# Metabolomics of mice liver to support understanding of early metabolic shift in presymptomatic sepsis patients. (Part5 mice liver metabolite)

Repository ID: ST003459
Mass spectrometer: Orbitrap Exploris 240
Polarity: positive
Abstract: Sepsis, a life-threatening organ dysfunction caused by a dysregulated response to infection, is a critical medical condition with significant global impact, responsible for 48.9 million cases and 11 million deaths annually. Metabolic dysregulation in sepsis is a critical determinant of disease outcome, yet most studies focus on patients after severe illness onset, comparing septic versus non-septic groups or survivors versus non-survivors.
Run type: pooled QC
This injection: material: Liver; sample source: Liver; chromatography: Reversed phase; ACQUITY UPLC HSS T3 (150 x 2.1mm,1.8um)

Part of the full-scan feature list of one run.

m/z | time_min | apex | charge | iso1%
504.787 | 6.87 | 3.8e5 | 2 | 70
683.381 | 6.87 | 3.8e5 | 1 | 57
490.769 | 6.87 | 3.7e5 | - | -
583.807 | 6.87 | 3.0e5 | - | -
372.189 | 6.87 | 2.4e5 | - | -
664.304 | 6.87 | 2.4e5 | - | -
823.679 | 6.87 | 1.4e5 | - | -
407.229 | 6.87 | 1.2e5 | - | -
715.727 | 6.87 | 1.2e5 | - | -
607.820 | 6.89 | 4.5e5 | - | -
109.101 | 6.89 | 3.8e5 | - | -
810.088 | 6.89 | 3.6e5 | - | -
413.276 | 6.89 | 3.4e5 | - | -
608.070 | 6.89 | 3.3e5 | - | -
505.949 | 6.89 | 3.2e5 | 3 | 83
435.215 | 6.89 | 2.5e5 | - | -
695.372 | 6.89 | 2.4e5 | - | -
786.010 | 6.89 | 2.3e5 | - | -
810.426 | 6.89 | 2.0e5 | - | -
806.928 | 6.89 | 2.0e5 | - | -
742.361 | 6.89 | 1.8e5 | - | -
785.930 | 6.89 | 1.7e5 | - | -
768.451 | 6.89 | 1.6e5 | - | -
372.259 | 6.89 | 1.5e5 | - | -
807.181 | 6.89 | 1.4e5 | - | -
381.211 | 6.90 | 1.2e6 | - | -
594.807 | 6.90 | 1.1e6 | 2 | 81
443.287 | 6.90 | 1.0e6 | - | -
575.354 | 6.90 | 7.1e5 | 2 | 61
757.144 | 6.90 | 6.0e5 | - | -
873.487 | 6.90 | 4.7e5 | 2 | 78
373.245 | 6.90 | 4.7e5 | - | -
761.089 | 6.90 | 4.5e5 | 3 | 111
756.896 | 6.90 | 4.4e5 | 2 | 136
719.056 | 6.90 | 4.2e5 | 3 | 87
571.319 | 6.90 | 3.6e5 | - | -
403.234 | 6.90 | 3.4e5 | - | -
571.068 | 6.90 | 3.0e5 | 2 | 100
708.068 | 6.90 | 3.0e5 | 3 | 124
632.662 | 6.90 | 3.0e5 | - | -
564.656 | 6.90 | 2.7e5 | 3 | 86
548.812 | 6.90 | 2.6e5 | 2 | 63
395.227 | 6.90 | 1.5e5 | - | -
200.128 | 6.91 | 1.3e6 | - | -
696.870 | 6.91 | 7.2e5 | 2 | 73
709.050 | 6.91 | 5.3e5 | - | -
316.223 | 6.91 | 4.8e5 | - | -
613.362 | 6.91 | 4.8e5 | - | -
140.107 | 6.91 | 3.4e5 | - | -
95.085 | 6.91 | 3.4e5 | - | -
786.087 | 6.91 | 2.6e5 | - | -
781.315 | 6.91 | 2.5e5 | - | -
241.068 | 6.91 | 2.1e5 | - | -
709.718 | 6.91 | 1.8e5 | - | -
848.724 | 6.91 | 1.8e5 | - | -
403.255 | 6.91 | 1.7e5 | - | -
762.943 | 6.91 | 1.6e5 | - | -
447.265 | 6.91 | 1.4e5 | - | -
331.163 | 6.92 | 4.5e5 | - | -
696.437 | 6.92 | 4.3e5 | - | -
357.236 | 6.92 | 4.1e5 | - | -
234.134 | 6.92 | 3.4e5 | - | -
366.203 | 6.92 | 2.3e5 | - | -
338.205 | 6.92 | 1.9e5 | - | -
679.382 | 6.92 | 1.7e5 | - | -
146.117 | 6.93 | 1.1e6 | - | -
784.752 | 6.93 | 8.0e5 | 3 | 108
173.081 | 6.93 | 4.6e5 | - | -
812.071 | 6.93 | 2.6e5 | - | -
763.445 | 6.93 | 2.5e5 | - | -
556.759 | 6.93 | 2.5e5 | - | -
374.229 | 6.93 | 1.9e5 | - | -
910.129 | 6.93 | 1.6e5 | - | -
169.086 | 6.93 | 1.4e5 | - | -
364.222 | 6.94 | 5.2e5 | - | -
863.764 | 6.94 | 5.1e5 | 3 | 89
463.726 | 6.94 | 4.5e5 | - | -
832.129 | 6.94 | 3.0e5 | - | -
399.260 | 6.95 | 1.3e6 | 1 | 19
276.181 | 6.95 | 1.1e6 | - | -
540.213 | 6.95 | 1.0e6 | - | -
733.085 | 6.95 | 9.2e5 | 3 | 154
360.213 | 6.95 | 8.1e5 | - | -
530.301 | 6.95 | 7.3e5 | - | -
665.380 | 6.95 | 6.7e5 | 3 | 114
343.165 | 6.95 | 5.9e5 | - | -
379.249 | 6.95 | 5.2e5 | - | -
812.757 | 6.95 | 4.7e5 | - | -
435.260 | 6.95 | 4.4e5 | - | -
575.337 | 6.95 | 4.0e5 | 3 | 111
747.809 | 6.95 | 3.9e5 | - | -
298.163 | 6.95 | 3.5e5 | - | -
421.243 | 6.95 | 3.3e5 | - | -
747.407 | 6.95 | 3.0e5 | - | -
734.910 | 6.95 | 3.0e5 | - | -
332.218 | 6.95 | 2.9e5 | - | -
498.805 | 6.95 | 2.5e5 | - | -
408.250 | 6.95 | 2.5e5 | - | -
734.661 | 6.95 | 2.3e5 | 2 | 77
690.382 | 6.95 | 2.0e5 | - | -
